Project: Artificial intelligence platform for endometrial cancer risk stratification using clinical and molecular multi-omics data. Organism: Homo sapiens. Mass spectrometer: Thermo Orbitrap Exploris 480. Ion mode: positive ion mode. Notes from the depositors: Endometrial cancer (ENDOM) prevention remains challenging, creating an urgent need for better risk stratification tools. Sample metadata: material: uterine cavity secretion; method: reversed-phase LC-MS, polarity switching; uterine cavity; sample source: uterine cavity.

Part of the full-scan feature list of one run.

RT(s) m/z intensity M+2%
245 730.797 1.0e6 -
245 710.848 9.2e5 -
245 1001.704 2.8e6 -
245 358.243 2.5e6 -
245 363.199 1.8e6 -
245 434.179 1.4e6 -
245 1009.494 1.2e6 -
245 182.115 1.1e6 -
245 165.051 1.1e6 -
246 580.354 3.4e6 -
246 851.428 2.2e6 -
246 1021.511 2.1e6 -
246 1009.895 1.5e6 -
246 730.369 1.5e6 -
246 499.278 1.4e6 -
246 1022.114 1.1e6 -
246 1009.700 9.8e5 -
246 716.080 8.8e5 -
246 996.705 8.5e5 -
247 823.595 1.3e7 -
247 242.136 1.1e7 -
247 987.912 9.7e6 -
247 618.074 9.6e6 -
247 988.514 9.5e6 -
247 823.428 9.2e6 -
247 618.199 9.1e6 -
247 706.083 8.5e6 -
247 706.226 7.6e6 -
247 617.823 6.9e6 -
247 705.939 6.8e6 -
247 549.399 5.0e6 -
247 823.261 4.0e6 -
247 987.712 4.0e6 -
247 549.288 3.6e6 -
247 549.511 3.3e6 -
247 706.512 3.3e6 -
247 617.698 3.1e6 -
247 747.912 3.1e6 -
247 220.154 3.1e6 -
247 715.650 2.6e6 -
247 992.508 2.4e6 -
247 257.100 2.4e6 -
247 263.139 2.3e6 -
247 715.793 2.0e6 -
247 283.163 2.0e6 -
247 730.083 2.0e6 -
247 618.575 1.8e6 -
247 1021.312 1.8e6 -
247 186.087 1.7e6 -
247 217.107 1.6e6 -
247 585.309 1.4e6 -
247 245.186 1.3e6 -
247 729.797 1.3e6 -
247 730.225 1.2e6 -
247 992.308 1.2e6 -
247 729.233 1.2e6 -
247 261.181 1.1e6 -
247 850.435 1.0e6 -
247 721.358 1.0e6 -
247 841.584 8.8e5 -
247 289.162 8.4e5 -
247 996.506 8.0e5 -
247 988.113 1.4e7 -
247 617.948 8.8e6 -
247 988.714 6.2e6 -
247 706.369 5.8e6 -
247 705.796 3.0e6 -
247 834.588 2.6e6 -
247 706.655 1.9e6 -
247 1021.913 1.8e6 -
247 618.449 1.7e6 -
247 100.076 1.5e6 -
247 715.362 1.5e6 -
247 638.080 1.4e6 -
247 549.176 1.1e6 -
247 850.936 9.6e5 -
247 835.258 9.4e5 -
247 800.170 8.8e5 -
247 226.105 8.4e5 -
247 640.137 8.2e5 -
248 275.143 4.8e6 -
248 560.327 2.6e6 -
248 534.312 2.3e6 -
248 834.756 2.3e6 -
248 1021.713 2.2e6 -
248 856.092 1.5e6 -
248 565.283 1.4e6 -
248 992.909 1.4e6 -
248 638.205 1.3e6 -
248 835.091 1.2e6 -
248 539.266 9.7e5 -
248 1020.522 9.5e5 -
248 680.854 8.3e5 -
249 525.288 1.4e7 7
249 503.306 5.2e6 -
249 541.262 4.4e6 -
249 874.415 3.4e6 -
249 206.118 2.5e6 -
249 193.143 2.3e6 -
249 999.103 2.2e6 -
